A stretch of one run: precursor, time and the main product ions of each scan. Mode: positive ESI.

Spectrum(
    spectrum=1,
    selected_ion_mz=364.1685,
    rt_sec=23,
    peaks={122.080: 59, 123.901: 28, 136.926: 47, 139.046: 38, 165.028: 47, 173.033: 33, 182.072: 74, 184.116: 45, 187.145: 67, 192.122: 54, 200.052: 51, 203.044: 46, 218.173: 100, 221.099: 26, 223.104: 58, 224.086: 43, 233.069: 57, 236.959: 47, 244.994: 55, 260.101: 49, 269.989: 57, 270.100: 7, 272.963: 41, 276.013: 59, 304.727: 17, 318.022: 45, 322.117: 55, 323.985: 14, 345.075: 67, 346.006: 17, 346.159: 86, 361.688: 63}
)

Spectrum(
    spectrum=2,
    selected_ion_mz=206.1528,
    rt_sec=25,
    peaks={102.058: 51, 116.076: 57, 124.999: 54, 128.955: 57, 135.025: 42, 140.071: 42, 144.156: 45, 146.086: 47, 152.053: 13, 158.812: 57, 163.938: 58, 170.017: 52, 170.119: 42, 172.949: 14, 183.091: 57, 183.938: 75, 186.998: 90, 188.125: 100, 188.148: 51, 189.009: 42, 189.140: 49}
)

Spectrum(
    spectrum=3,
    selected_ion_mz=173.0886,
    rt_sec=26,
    peaks={109.087: 92, 112.073: 69, 112.990: 82, 138.111: 78, 143.033: 100, 153.088: 73, 155.109: 80, 158.090: 63, 159.083: 74, 168.898: 100, 169.947: 74}
)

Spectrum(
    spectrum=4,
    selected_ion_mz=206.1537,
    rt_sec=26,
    peaks={89.938: 55, 94.067: 75, 120.080: 91, 130.947: 86, 135.027: 89, 135.055: 61, 143.007: 66, 146.043: 79, 159.140: 64, 166.078: 77, 170.116: 64, 171.972: 68, 179.011: 63, 179.882: 45, 186.993: 79, 188.128: 68, 189.056: 96, 189.132: 20, 191.047: 54, 193.058: 100, 198.065: 77}
)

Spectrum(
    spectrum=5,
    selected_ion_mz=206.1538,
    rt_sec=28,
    peaks={96.872: 27, 102.052: 58, 119.056: 18, 133.053: 47, 134.111: 75, 141.957: 43, 166.091: 48, 168.033: 76, 170.121: 63, 173.036: 65, 182.997: 22, 187.009: 41, 188.017: 58, 188.124: 100, 189.045: 41, 189.135: 49, 201.005: 23}
)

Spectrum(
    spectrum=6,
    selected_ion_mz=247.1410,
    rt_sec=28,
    peaks={97.974: 28, 118.083: 29, 128.948: 13, 128.991: 32, 158.957: 35, 175.824: 47, 185.111: 19, 187.111: 44, 199.881: 28, 203.939: 26, 204.932: 35, 205.023: 59, 212.075: 36, 219.056: 29, 228.132: 43, 228.914: 26, 229.116: 100, 230.099: 32, 230.132: 8, 244.957: 32, 245.097: 20, 245.138: 31, 245.181: 32}
)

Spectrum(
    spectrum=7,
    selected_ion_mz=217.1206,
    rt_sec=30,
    peaks={98.977: 77, 124.968: 80, 127.075: 70, 170.982: 76, 171.010: 55, 177.011: 100, 178.093: 24, 199.096: 44, 208.086: 76, 215.018: 56, 215.083: 45, 215.138: 27}
)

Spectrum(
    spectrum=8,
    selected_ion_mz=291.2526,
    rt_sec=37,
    peaks={79.886: 41, 102.094: 52, 140.102: 61, 143.121: 47, 146.069: 7, 153.064: 36, 160.132: 100, 199.035: 40, 204.923: 22, 230.083: 48, 245.085: 55, 245.961: 57, 249.001: 45, 251.204: 53, 255.021: 16, 272.164: 37, 273.127: 33, 273.209: 13, 273.269: 21, 275.121: 31, 289.136: 33}
)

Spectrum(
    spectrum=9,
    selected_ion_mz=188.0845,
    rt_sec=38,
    peaks={116.065: 32, 118.061: 100, 128.946: 37, 131.002: 51, 140.979: 42, 142.121: 37, 144.085: 49, 146.059: 88, 157.978: 48, 171.107: 40, 172.045: 40, 186.134: 43, 186.218: 48}
)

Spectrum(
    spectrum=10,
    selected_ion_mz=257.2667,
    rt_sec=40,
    peaks={100.993: 70, 141.822: 34, 193.135: 23, 203.104: 98, 216.009: 100, 223.044: 93, 236.255: 34, 248.069: 93, 255.156: 93}
)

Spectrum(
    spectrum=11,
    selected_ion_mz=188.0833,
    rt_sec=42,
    peaks={85.116: 5, 110.970: 44, 115.053: 43, 117.957: 14, 118.066: 43, 119.064: 32, 141.026: 38, 142.976: 40, 143.075: 49, 144.073: 84, 145.954: 42, 146.061: 34, 146.999: 48, 147.973: 41, 151.115: 59, 167.974: 100, 170.017: 22, 170.989: 36}
)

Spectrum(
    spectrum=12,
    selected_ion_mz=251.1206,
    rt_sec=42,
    peaks={119.088: 70, 152.031: 67, 175.049: 63, 193.999: 78, 205.026: 89, 216.035: 100, 234.926: 89, 248.982: 100}
)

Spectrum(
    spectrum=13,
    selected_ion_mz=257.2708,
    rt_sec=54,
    peaks={115.966: 76, 154.060: 78, 167.139: 51, 168.994: 73, 171.084: 9, 195.054: 78, 195.096: 82, 198.118: 67, 198.900: 89, 211.178: 35, 213.923: 58, 221.010: 84, 236.975: 35, 237.005: 67, 239.161: 62, 246.158: 100, 255.101: 84}
)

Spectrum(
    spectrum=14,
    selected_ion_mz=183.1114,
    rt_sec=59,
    peaks={78.925: 42, 85.006: 46, 103.060: 5, 110.125: 19, 113.958: 43, 125.986: 52, 127.084: 54, 139.986: 40, 141.959: 100, 142.964: 38, 149.140: 47, 150.067: 59, 154.060: 41, 158.937: 54, 159.967: 43, 163.114: 52, 165.088: 90, 167.106: 37, 171.224: 15, 173.224: 48, 181.077: 54}
)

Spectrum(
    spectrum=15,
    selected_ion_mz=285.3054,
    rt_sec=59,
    peaks={103.130: 69, 104.957: 42, 155.040: 74, 171.140: 58, 178.173: 68, 179.027: 84, 182.115: 21, 187.074: 10, 195.037: 55, 207.214: 71, 209.043: 71, 213.184: 66, 223.056: 32, 223.196: 35, 225.106: 71, 251.125: 69, 260.081: 56, 283.149: 100, 283.180: 53}
)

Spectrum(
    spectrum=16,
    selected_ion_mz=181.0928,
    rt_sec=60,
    peaks={139.965: 39, 141.961: 100, 155.077: 65, 159.966: 47}
)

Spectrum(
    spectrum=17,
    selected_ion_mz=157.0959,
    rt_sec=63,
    peaks={75.104: 100, 134.531: 28, 141.104: 94}
)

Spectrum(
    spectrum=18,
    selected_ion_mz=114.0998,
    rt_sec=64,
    peaks={74.876: 80, 98.098: 83, 110.974: 91, 112.035: 76, 112.054: 100}
)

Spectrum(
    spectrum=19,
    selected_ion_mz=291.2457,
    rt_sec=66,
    peaks={143.104: 36, 146.142: 36, 156.105: 26, 159.075: 33, 160.131: 100, 160.154: 50, 160.192: 31, 160.814: 11, 161.140: 37, 207.114: 27, 208.112: 24, 211.140: 39, 226.967: 28, 227.825: 36, 229.755: 44, 238.957: 5, 251.204: 43}
)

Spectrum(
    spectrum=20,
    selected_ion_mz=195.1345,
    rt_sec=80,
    peaks={100.997: 85, 101.067: 100, 123.040: 81, 136.077: 90, 146.970: 75, 174.997: 54, 175.993: 90, 193.152: 63}
)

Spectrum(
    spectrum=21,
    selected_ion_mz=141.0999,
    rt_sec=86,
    peaks={95.083: 51, 97.966: 55, 107.082: 37, 113.950: 39, 120.037: 55, 121.038: 44, 121.955: 33, 121.973: 100, 122.976: 47, 125.095: 45, 125.985: 25, 128.021: 58, 128.987: 49, 129.034: 53, 131.002: 49, 139.037: 51}
)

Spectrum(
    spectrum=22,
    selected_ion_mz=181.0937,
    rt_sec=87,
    peaks={97.970: 45, 107.051: 17, 109.025: 28, 112.078: 29, 115.051: 29, 125.956: 35, 128.985: 35, 133.028: 39, 139.958: 35, 141.959: 100, 142.019: 14, 147.139: 39, 147.168: 17, 150.021: 39, 155.067: 36, 155.174: 23, 159.966: 32, 165.049: 39}
)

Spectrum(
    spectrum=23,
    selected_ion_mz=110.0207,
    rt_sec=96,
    peaks={84.172: 9, 98.509: 100}
)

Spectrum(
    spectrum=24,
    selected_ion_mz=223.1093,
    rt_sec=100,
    peaks={116.048: 50, 135.039: 69, 135.076: 57, 141.958: 100, 145.095: 36, 149.004: 61, 149.028: 74, 157.056: 80, 168.906: 53, 179.123: 65, 182.957: 46, 182.995: 59, 183.137: 18, 184.968: 57, 191.003: 68, 203.025: 20, 205.120: 51, 206.119: 53, 207.023: 57, 207.057: 59, 218.876: 50, 221.078: 55, 221.085: 53}
)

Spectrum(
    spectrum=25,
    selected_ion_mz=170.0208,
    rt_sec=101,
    peaks={84.958: 61, 90.072: 88, 111.045: 74, 128.951: 82, 148.970: 77, 149.045: 100, 149.960: 65, 149.980: 61, 151.965: 56, 152.080: 77, 152.955: 77, 154.087: 75, 154.129: 65, 167.979: 63}
)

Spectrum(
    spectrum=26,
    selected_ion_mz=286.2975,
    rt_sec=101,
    peaks={160.953: 74, 185.998: 74, 188.949: 85, 190.056: 76, 196.946: 68, 198.976: 59, 225.109: 81, 242.974: 59, 243.230: 61, 244.889: 57, 257.233: 59, 281.185: 100}
)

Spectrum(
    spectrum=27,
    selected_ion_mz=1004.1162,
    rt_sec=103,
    peaks={135.023: 5, 168.038: 30, 283.066: 28, 431.761: 39, 483.177: 25, 506.166: 49, 665.432: 46, 713.144: 29, 757.061: 5, 774.818: 33, 835.720: 27, 842.384: 38, 897.948: 26, 900.951: 50, 904.203: 31, 943.998: 100, 944.094: 25, 944.994: 27, 946.015: 14, 950.098: 25}
)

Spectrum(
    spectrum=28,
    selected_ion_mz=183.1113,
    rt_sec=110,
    peaks={95.096: 58, 95.977: 70, 98.960: 34, 113.963: 37, 119.088: 42, 133.034: 37, 141.053: 43, 141.958: 100, 153.014: 44, 155.072: 42, 165.085: 62, 166.815: 48}
)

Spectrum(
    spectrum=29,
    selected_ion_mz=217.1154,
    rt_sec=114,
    peaks={137.061: 29, 145.078: 55, 170.974: 100, 174.991: 37, 181.083: 51, 183.101: 70, 196.067: 42, 199.940: 44, 201.841: 42}
)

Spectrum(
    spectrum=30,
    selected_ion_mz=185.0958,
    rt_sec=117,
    peaks={97.974: 99, 100.931: 34, 109.066: 34, 116.930: 39, 116.969: 35, 117.040: 54, 119.090: 57, 124.004: 15, 125.057: 47, 127.039: 40, 127.075: 32, 132.081: 40, 141.962: 54, 143.958: 39, 146.992: 40, 148.089: 43, 149.125: 48, 154.057: 86, 155.074: 55, 155.163: 15, 163.938: 40, 165.093: 43, 165.184: 12, 169.012: 32, 169.046: 26, 169.066: 39, 170.059: 42, 173.041: 50, 182.994: 35, 183.064: 32, 183.086: 42, 183.107: 100}
)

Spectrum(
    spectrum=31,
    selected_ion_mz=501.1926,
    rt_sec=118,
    peaks={122.965: 47, 137.068: 100, 179.882: 28, 229.100: 54, 235.986: 76, 281.161: 56, 292.053: 68, 295.066: 71, 298.950: 47, 317.082: 44, 322.956: 71, 414.061: 42, 425.703: 46, 443.823: 46, 445.019: 42, 476.068: 72}
)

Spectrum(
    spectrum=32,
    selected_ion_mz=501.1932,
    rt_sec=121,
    peaks={125.958: 9, 137.062: 53, 208.859: 41, 267.224: 27, 282.989: 89, 299.153: 91, 311.006: 66, 346.007: 55, 351.097: 87, 356.998: 34, 358.112: 58, 364.874: 63, 379.358: 37, 380.980: 41, 384.031: 64, 392.103: 77, 413.255: 59, 428.479: 100, 431.967: 67, 438.973: 61, 446.418: 89, 448.022: 58, 480.857: 53, 484.442: 66, 496.062: 25, 499.156: 64, 499.369: 42}
)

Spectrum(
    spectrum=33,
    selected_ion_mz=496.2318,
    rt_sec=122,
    peaks={153.055: 26, 154.061: 31, 165.054: 31, 167.067: 20, 177.011: 23, 182.056: 27, 183.059: 10, 185.082: 100, 199.049: 8, 201.072: 26, 221.090: 24, 227.086: 16, 281.095: 53, 281.141: 25, 295.123: 37, 296.097: 17, 299.098: 29, 299.136: 23, 311.106: 23, 317.128: 24, 318.118: 16, 341.115: 20, 343.070: 18, 344.853: 23, 347.122: 29, 427.002: 22, 432.083: 24, 434.951: 21, 437.112: 25, 440.382: 3}
)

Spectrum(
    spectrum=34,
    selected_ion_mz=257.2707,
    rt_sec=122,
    peaks={95.086: 100, 110.976: 65, 116.967: 76, 125.057: 89, 135.120: 76, 141.052: 81, 148.839: 74, 149.142: 74, 151.039: 59, 153.051: 91, 163.073: 52, 195.001: 76, 195.057: 48, 197.071: 76, 202.186: 59, 209.069: 74, 209.187: 72, 225.108: 65, 239.145: 70, 255.111: 83}
)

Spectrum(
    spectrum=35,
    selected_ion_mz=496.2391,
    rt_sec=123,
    peaks={120.083: 31, 130.035: 35, 132.065: 38, 144.104: 47, 153.979: 20, 181.045: 17, 185.083: 66, 194.066: 36, 203.061: 30, 219.061: 47, 230.092: 27, 245.125: 12, 248.066: 46, 251.094: 39, 269.002: 44, 281.088: 40, 297.129: 39, 299.115: 32, 299.174: 35, 307.042: 38, 311.125: 33, 312.109: 41, 317.125: 100, 329.123: 24, 330.116: 26, 340.117: 55, 347.129: 45, 347.174: 11, 361.117: 47, 397.795: 14, 403.963: 32, 405.088: 39, 407.209: 53, 447.012: 37, 480.159: 34, 494.091: 35}
)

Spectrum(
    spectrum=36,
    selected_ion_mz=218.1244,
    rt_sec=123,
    peaks={144.081: 87, 157.925: 40, 164.056: 21, 165.090: 69, 167.075: 56, 170.979: 54, 183.100: 100, 184.104: 77, 186.976: 74, 188.039: 65, 192.817: 35}
)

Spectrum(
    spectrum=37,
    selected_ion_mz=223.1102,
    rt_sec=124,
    peaks={113.106: 100, 141.961: 78, 161.987: 100, 183.984: 63, 207.100: 100, 220.980: 59}
)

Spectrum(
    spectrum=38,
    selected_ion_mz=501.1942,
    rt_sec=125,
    peaks={100.931: 64, 125.019: 79, 147.891: 8, 181.048: 71, 203.007: 74, 207.983: 33, 209.075: 61, 213.172: 62, 244.926: 48, 289.064: 74, 299.146: 51, 301.163: 49, 320.276: 52, 349.335: 8, 350.937: 62, 383.127: 71, 401.016: 100, 411.122: 82, 411.170: 15, 425.178: 39, 452.693: 54, 461.043: 49, 481.979: 39, 499.143: 52}
)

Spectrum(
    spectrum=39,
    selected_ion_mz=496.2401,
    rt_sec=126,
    peaks={111.123: 24, 127.039: 39, 133.045: 29, 139.044: 29, 153.059: 31, 154.060: 31, 165.965: 44, 167.069: 30, 170.056: 27, 185.082: 100, 196.047: 27, 196.142: 24, 209.083: 28, 225.073: 45, 227.092: 29, 228.110: 32, 249.042: 32, 265.028: 31, 267.118: 23, 272.982: 24, 281.104: 70, 297.134: 41, 300.135: 29, 308.085: 36, 311.121: 28, 326.036: 41, 347.134: 35, 347.882: 17, 363.146: 31, 369.129: 47, 411.166: 22, 437.028: 27, 440.083: 36, 451.170: 31, 482.036: 17, 490.241: 20}
)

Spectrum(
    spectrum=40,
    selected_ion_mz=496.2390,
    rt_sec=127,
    peaks={79.870: 34, 115.042: 34, 125.060: 30, 133.050: 70, 153.056: 67, 154.065: 26, 163.040: 33, 181.045: 35, 185.078: 100, 191.793: 17, 191.920: 11, 194.052: 33, 197.069: 34, 199.040: 12, 210.077: 15, 227.093: 16, 235.094: 29, 239.022: 13, 281.101: 44, 293.108: 35, 293.995: 15, 297.132: 29, 304.981: 42, 305.064: 23, 317.118: 17, 318.132: 13, 321.135: 32, 347.127: 42, 382.022: 31, 384.168: 23, 411.138: 23, 437.024: 21, 479.191: 43}
)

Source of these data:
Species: Homo sapiens
Instrument: maXis
Study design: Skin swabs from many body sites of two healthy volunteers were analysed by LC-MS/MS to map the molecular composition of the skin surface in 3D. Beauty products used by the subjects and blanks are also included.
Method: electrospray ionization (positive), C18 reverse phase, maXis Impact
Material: skin swab
Extract: ethanol-water (1:1)
Clinical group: healthy
Study: 3D molecular analysis of skin surface -man -Woman. MS/MS Data
